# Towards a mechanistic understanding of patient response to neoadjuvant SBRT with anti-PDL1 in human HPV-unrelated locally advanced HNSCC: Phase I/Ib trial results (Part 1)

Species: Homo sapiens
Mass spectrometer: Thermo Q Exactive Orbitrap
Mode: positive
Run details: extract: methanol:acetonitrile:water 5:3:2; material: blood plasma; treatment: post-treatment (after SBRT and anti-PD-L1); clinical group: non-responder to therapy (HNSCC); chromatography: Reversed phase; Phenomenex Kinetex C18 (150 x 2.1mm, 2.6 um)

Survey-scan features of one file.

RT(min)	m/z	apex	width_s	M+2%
0.58	82.538	1.6e7	4	-
0.58	73.533	4.5e6	4	-
0.58	83.537	2.4e6	4	-
0.58	71.030	1.7e6	4	-
0.58	272.944	1.6e6	1	-
0.58	118.035	1.3e6	3	-
0.58	204.957	1.2e6	2	-
0.58	156.077	1.2e6	4	-
0.58	257.977	7.2e5	3	-
0.58	74.531	6.8e5	4	-
0.58	334.915	6.5e5	2	-
0.58	340.932	5.8e5	1	-
0.58	402.902	5.5e5	2	-
0.58	266.927	4.8e5	1	-
0.58	408.919	4.6e5	2	-
0.58	191.076	4.2e5	4	-
0.58	94.544	3.9e5	4	-
0.58	575.105	3.7e5	4	-
0.58	169.095	3.6e5	4	-
0.58	470.889	3.6e5	2	-
0.58	216.950	3.6e5	4	-
0.58	270.977	3.5e5	3	-
0.59	103.032	3.4e5	2	-
0.59	102.034	4.7e7	2	-
0.59	90.526	4.2e7	2	-
0.59	81.521	1.8e7	2	-
0.59	79.019	1.5e7	2	-
0.59	125.986	1.4e7	2	1
0.59	167.013	1.3e7	2	-
0.59	70.013	9.8e6	2	-
0.59	143.997	8.7e6	2	-
0.59	99.532	8.6e6	2	-
0.59	111.039	7.5e6	2	-
0.59	88.024	4.6e6	2	-
0.59	102.536	4.3e6	2	-
0.59	97.992	3.2e6	2	-
0.59	91.028	2.9e6	2	-
0.59	122.547	2.8e6	2	-
0.59	139.018	2.2e6	2	-
0.59	84.960	1.8e6	2	-
0.59	102.971	1.6e6	2	-
0.59	152.947	1.6e6	2	-
0.59	255.944	1.5e6	2	-
0.59	82.023	1.1e6	2	-
0.59	104.031	1.1e6	2	-
0.59	350.892	1.1e6	2	-
0.59	116.002	1.1e6	2	-
0.59	120.981	1.0e6	2	-
0.59	92.523	1.0e6	2	-
0.59	282.905	9.2e5	2	-
0.59	170.958	8.7e5	2	-
0.59	418.879	8.2e5	2	-
0.59	232.928	8.1e5	2	-
0.59	100.033	7.2e5	2	-
0.59	486.866	6.7e5	2	-
0.59	102.533	6.3e5	2	-
0.59	79.520	6.2e5	2	-
0.59	162.007	5.3e5	2	-
0.59	214.917	5.0e5	2	-
0.59	366.866	4.8e5	2	-
0.59	296.970	4.6e5	2	-
0.59	434.853	4.6e5	2	-
0.59	502.840	4.4e5	2	-
0.59	70.515	4.3e5	2	-
0.59	554.853	4.2e5	2	-
0.59	104.524	4.1e5	2	-
0.59	273.954	4.1e5	2	-
0.59	323.931	3.9e5	2	-
0.59	93.016	3.9e5	2	-
0.59	570.828	3.8e5	1	-
0.59	622.840	3.7e5	2	-
0.59	83.518	3.7e5	2	-
0.59	81.015	3.6e5	2	-
0.59	706.802	3.5e5	1	-
0.60	288.922	5.5e6	2	-
0.60	304.896	5.4e6	2	6
0.60	220.934	4.8e6	2	-
0.60	320.870	2.3e6	2	-
0.60	440.870	1.9e6	2	-
0.60	372.883	1.6e6	2	-
0.60	356.909	1.5e6	2	-
0.60	424.896	1.5e6	2	-
0.60	193.974	1.5e6	2	-
0.60	508.858	1.2e6	2	-
0.60	456.844	9.8e5	2	-
0.60	236.909	9.3e5	2	-
0.60	492.883	8.7e5	2	-
0.60	576.845	8.4e5	2	-
0.60	524.832	7.9e5	2	-
0.60	111.541	7.4e5	2	-
0.60	644.832	7.1e5	2	-
0.60	388.857	7.1e5	2	-
0.60	592.819	6.7e5	2	-
0.60	560.870	6.6e5	2	-
0.60	728.793	6.1e5	2	-
0.60	336.843	6.0e5	2	-
0.60	712.819	5.7e5	2	-
0.60	660.806	5.6e5	2	-
0.60	780.806	4.8e5	2	-
0.60	796.780	4.8e5	2	-
0.60	628.857	4.7e5	2	-
0.60	472.818	3.7e5	2	-
0.60	864.767	3.6e5	2	-
0.60	540.805	3.4e5	1	-
0.60	744.767	3.4e5	2	-
0.60	848.794	3.4e5	2	-
0.61	286.951	3.7e5	4	-
0.61	362.926	2.6e6	2	-
0.61	430.913	2.3e6	2	-
0.61	582.862	1.8e6	2	8
0.61	734.810	1.3e6	2	16
0.61	498.900	1.3e6	2	-
0.61	650.849	1.2e6	2	-
0.61	802.797	1.0e6	2	17
0.61	718.836	9.7e5	2	-
0.61	566.888	8.0e5	2	-
0.61	870.784	6.4e5	2	-
0.61	886.759	6.1e5	2	36
0.61	786.823	6.0e5	2	-
0.61	634.875	5.2e5	2	-
0.61	954.746	5.0e5	2	-
0.61	938.772	4.0e5	2	-
0.61	854.811	3.4e5	2	-
0.62	242.925	3.3e7	2	8
0.62	258.899	2.3e7	2	14
0.62	226.951	2.0e7	2	1
0.62	90.977	1.9e7	3	-
0.62	274.873	9.4e6	2	23
0.62	158.964	8.1e6	2	-
0.62	174.938	7.0e6	2	8
0.62	190.912	6.0e6	2	15
0.62	394.874	5.7e6	2	13
0.62	378.900	5.6e6	2	6
0.62	446.887	5.2e6	2	7
0.62	462.861	5.1e6	2	15
0.62	326.886	3.7e6	2	14
0.62	310.912	3.5e6	2	6
0.62	478.835	3.4e6	2	-
0.62	530.848	3.2e6	2	15
0.62	410.847	3.1e6	2	22
0.62	514.875	2.7e6	2	8
0.62	598.836	2.5e6	2	17
0.62	546.822	2.2e6	2	-
0.62	342.860	2.0e6	2	-
0.62	614.809	1.7e6	2	26
0.62	682.797	1.7e6	2	21
0.62	666.823	1.6e6	2	15
0.62	750.784	1.4e6	2	21
0.62	494.809	1.2e6	2	-
0.62	294.938	1.2e6	2	-
0.62	818.771	1.1e6	2	21
0.62	766.758	1.0e6	2	23
0.62	562.796	9.7e5	2	-
0.62	630.783	9.2e5	2	-
0.62	698.771	8.5e5	2	37
0.62	426.821	8.4e5	2	-
0.62	834.745	7.9e5	2	28
0.62	480.833	7.3e5	2	-
0.62	902.732	5.7e5	2	-
0.62	548.820	4.7e5	2	-
0.62	344.858	4.5e5	2	-
0.62	189.160	4.1e5	2	-
0.62	782.732	4.0e5	2	-
0.62	714.746	3.8e5	2	-
0.62	850.719	3.7e5	2	-
0.62	918.706	3.7e5	2	-
0.62	632.782	3.5e5	1	-
0.62	496.807	3.4e5	2	-
0.62	122.925	3.2e7	2	15
0.62	106.951	9.2e6	2	8
0.62	206.886	1.8e6	2	-
0.62	234.074	1.8e6	2	8
0.62	196.118	1.7e6	6	-
0.62	175.119	1.2e6	6	-
0.62	290.847	1.1e6	2	-
0.62	452.832	1.1e6	2	-
0.62	384.845	9.7e5	1	-
0.62	218.100	8.4e5	3	-
0.62	520.820	6.8e5	1	-
0.62	588.807	6.5e5	1	-
0.62	504.845	6.2e5	1	-
0.62	656.794	4.9e5	1	-
0.62	724.780	4.9e5	1	-
0.62	386.842	4.5e5	1	-
0.62	208.884	4.3e5	2	-
0.62	358.834	4.2e5	1	-
0.62	740.754	4.0e5	1	-
0.62	342.989	4.0e5	1	-
0.62	792.766	3.8e5	1	-
0.62	640.819	3.6e5	1	-
0.62	808.741	3.5e5	1	-
0.62	285.967	3.5e5	1	-
0.62	292.845	3.4e5	1	-
0.63	112.896	5.7e6	4	-
0.63	232.896	4.0e6	1	-
0.63	248.870	3.7e6	1	-
0.63	264.844	2.5e6	1	-
0.63	216.922	1.8e6	2	-
0.63	114.893	1.8e6	4	-
0.63	250.868	1.5e6	1	-
0.63	234.894	1.5e6	1	-
0.63	266.842	1.3e6	1	-
0.63	436.858	8.9e5	1	-
0.63	368.871	8.7e5	1	-
0.63	134.019	6.5e5	2	-
0.63	222.988	5.7e5	2	-
0.63	150.977	5.1e5	5	-
0.63	300.884	3.8e5	1	-
0.63	149.993	3.8e5	2	-
0.63	316.858	3.7e5	1	-
0.63	352.897	3.6e5	1	-
0.63	104.107	2.1e7	2	-
0.63	184.094	4.4e6	2	-
0.63	225.034	3.2e6	2	-
0.63	200.068	2.8e6	1	-
0.63	241.008	1.8e6	2	-
0.63	271.040	6.8e5	2	-
0.63	165.013	6.7e5	2	-
0.63	287.013	6.2e5	2	-
0.63	104.993	5.5e5	2	-
0.63	120.966	5.0e5	2	-
0.63	125.021	4.0e5	1	-
0.64	162.112	4.5e7	2	1
0.64	114.066	4.4e7	2	-
0.64	219.026	1.1e7	2	7
0.64	191.040	3.0e6	3	-
0.64	207.014	2.4e6	2	-
0.64	152.022	1.4e6	1	-
0.64	164.029	5.9e5	2	-
0.64	222.868	5.7e5	2	-
0.64	180.003	4.8e5	2	-
0.64	98.058	4.6e5	1	-
0.64	115.063	4.5e5	1	-
0.64	238.841	3.8e5	2	-
0.64	203.052	3.1e7	2	1
0.64	132.077	2.7e7	1	1
0.64	140.068	2.1e7	1	-
0.64	129.066	1.3e7	1	-
0.64	156.042	1.2e7	1	7
0.64	90.056	7.8e6	2	-
0.64	147.076	7.2e6	4	-
0.64	76.076	5.5e6	2	-
0.64	74.061	4.9e6	7	-
0.64	136.048	4.3e6	2	-
0.64	169.058	3.4e6	3	3
0.64	104.071	3.2e6	2	-
0.64	383.115	2.8e6	1	-
0.64	120.066	2.1e6	3	-
0.64	148.060	1.2e6	3	-
0.64	365.105	1.0e6	1	-
0.64	261.011	9.7e5	3	-
0.64	244.079	9.4e5	2	-
0.64	185.032	8.9e5	3	-
0.64	176.103	8.5e5	3	-
0.64	122.027	8.2e5	2	-
0.64	160.034	7.8e5	1	-
0.64	159.076	7.5e5	3	-
0.64	214.836	6.4e5	3	-
0.64	151.048	6.3e5	3	-
0.64	102.055	6.3e5	7	-
0.64	198.085	6.2e5	2	-
0.64	212.839	5.3e5	3	-
0.64	170.854	5.1e5	3	-
0.64	318.969	5.1e5	3	-
0.64	381.079	4.9e5	1	-
0.64	154.880	4.7e5	3	-
0.64	152.032	4.6e5	3	-
0.64	131.053	4.5e5	4	-
0.64	106.050	4.1e5	3	-
0.64	146.081	4.0e5	7	-
0.64	176.008	3.9e5	1	-
0.64	154.059	3.8e5	1	-
0.64	320.966	3.8e5	1	-
0.64	172.851	3.7e5	3	-
0.64	334.943	3.7e5	2	-
0.64	264.972	3.7e5	1	-
0.64	399.090	3.6e5	1	-
0.64	196.865	3.5e5	3	-
0.64	276.985	3.5e5	1	-
0.64	336.940	3.4e5	1	-
0.64	206.894	3.4e5	2	-
0.64	228.813	3.4e5	2	-
0.65	116.071	7.1e7	1	-
0.65	70.066	3.9e6	1	-
0.65	83.022	2.5e6	1	-
0.65	146.117	2.5e6	1	-
0.65	74.097	1.5e6	5	-
0.65	102.067	1.3e6	3	-
0.65	138.052	9.6e5	1	-
0.65	175.108	7.7e5	2	-
0.65	187.057	5.2e5	2	-
0.65	138.055	5.0e5	3	-
0.65	141.066	3.7e5	1	-
0.65	118.086	1.0e8	2	3
0.65	204.123	3.5e7	1	-
0.65	72.082	2.9e7	1	-
0.65	130.086	1.8e7	1	-
0.65	182.081	1.5e7	1	-
0.65	150.058	8.3e6	1	4
0.65	169.035	7.9e6	1	-
0.65	160.133	5.8e6	1	-
0.65	144.102	4.5e6	1	-
0.65	165.054	4.2e6	1	-
0.65	229.154	3.8e6	1	-
0.65	137.046	3.6e6	2	-
0.65	136.076	3.5e6	1	-
0.65	148.097	3.0e6	1	-
0.65	133.032	2.8e6	1	-
0.65	239.063	2.8e6	3	-
0.65	119.016	2.6e6	1	-
0.65	102.128	2.6e6	1	-
0.65	218.138	2.2e6	1	-
0.65	192.159	2.2e6	1	-
0.65	159.028	1.4e6	1	-
0.65	270.958	1.2e6	1	-
0.65	123.044	1.1e6	1	-
0.65	84.081	9.8e5	2	-
0.65	255.037	8.3e5	3	-
0.65	175.001	7.0e5	1	-
0.65	248.976	6.9e5	2	-
0.65	267.058	6.2e5	1	-
0.65	158.117	5.8e5	1	-
0.65	241.154	5.8e5	1	-
0.65	277.019	5.5e5	3	-
0.65	173.092	5.1e5	2	-
0.65	188.128	4.8e5	1	-
0.65	264.950	4.7e5	1	-
0.65	119.049	4.7e5	1	-
0.65	191.017	4.6e5	2	-
0.65	119.084	3.5e5	2	-
0.65	88.113	3.4e5	1	-
0.65	85.029	3.3e5	4	-
0.65	189.123	3.3e5	2	-
0.66	132.102	4.4e7	2	-
0.66	86.097	1.8e7	2	-
0.66	172.133	1.9e6	2	-
0.66	135.003	1.3e6	6	-
0.66	176.066	6.6e5	2	-
0.66	173.078	5.7e5	2	-
0.66	350.084	3.3e5	1	-
0.67	130.050	7.5e6	4	-
0.67	166.086	6.2e6	2	-
0.67	217.082	4.9e6	4	-
0.67	96.922	3.7e6	4	-
0.67	80.949	3.4e6	4	-
0.67	82.946	1.3e6	3	-
0.67	98.919	1.2e6	4	-
0.67	205.097	9.7e5	2	-
0.67	76.040	9.7e5	43	-
0.67	188.070	9.5e5	2	-
0.67	257.074	8.2e5	4	-
0.67	167.013	7.5e5	3	-
0.67	178.008	7.3e5	2	-
0.67	261.045	6.8e5	3	-
0.67	241.031	5.9e5	3	-
0.67	189.087	5.7e5	6	-
0.67	153.066	5.2e5	2	-
0.67	151.039	3.9e5	3	-
0.67	193.982	3.4e5	3	-
0.67	134.045	1.2e6	3	-
0.67	177.087	9.5e5	7	-
0.67	88.040	8.3e5	4	-
0.67	196.878	6.3e5	2	-
0.67	148.080	3.9e5	4	-
0.67	138.906	3.8e5	3	-
0.68	142.948	2.7e6	3	-
0.68	180.904	1.5e6	2	-
0.68	164.930	1.4e6	2	-
0.68	158.922	1.4e6	3	-
0.68	84.045	8.0e5	12	-
0.68	323.011	7.5e5	2	-
0.68	84.064	7.2e5	7	-
0.68	198.097	4.6e5	3	-
0.68	174.896	4.2e5	3	-
0.69	114.092	4.0e5	16	-
0.70	98.985	7.4e6	5	-
0.70	140.011	1.9e6	4	-
0.70	205.118	1.8e6	5	-
0.70	127.039	8.1e5	35	-
0.71	83.061	1.4e7	7	-
0.71	235.092	2.4e6	8	-
0.71	88.076	5.1e5	10	-
0.71	126.055	3.5e5	42	-
0.72	191.102	9.7e5	5	-
0.72	279.118	4.3e5	6	-
0.73	249.108	3.2e6	4	1
0.73	79.022	2.0e6	9	-
0.73	148.043	1.4e6	4	-
0.73	113.060	6.4e5	39	-
0.73	205.082	5.1e5	5	-
0.73	323.980	4.4e5	5	34
0.74	146.027	5.0e5	5	4
0.74	123.055	4.8e5	39	-
0.81	166.053	5.7e5	7	-
0.81	381.985	3.9e5	10	-
0.84	182.081	1.4e6	7	-
0.84	149.023	4.0e5	69	-
0.84	554.175	3.5e5	49	-
0.85	136.062	9.7e5	50	3
0.85	165.055	3.7e5	7	-
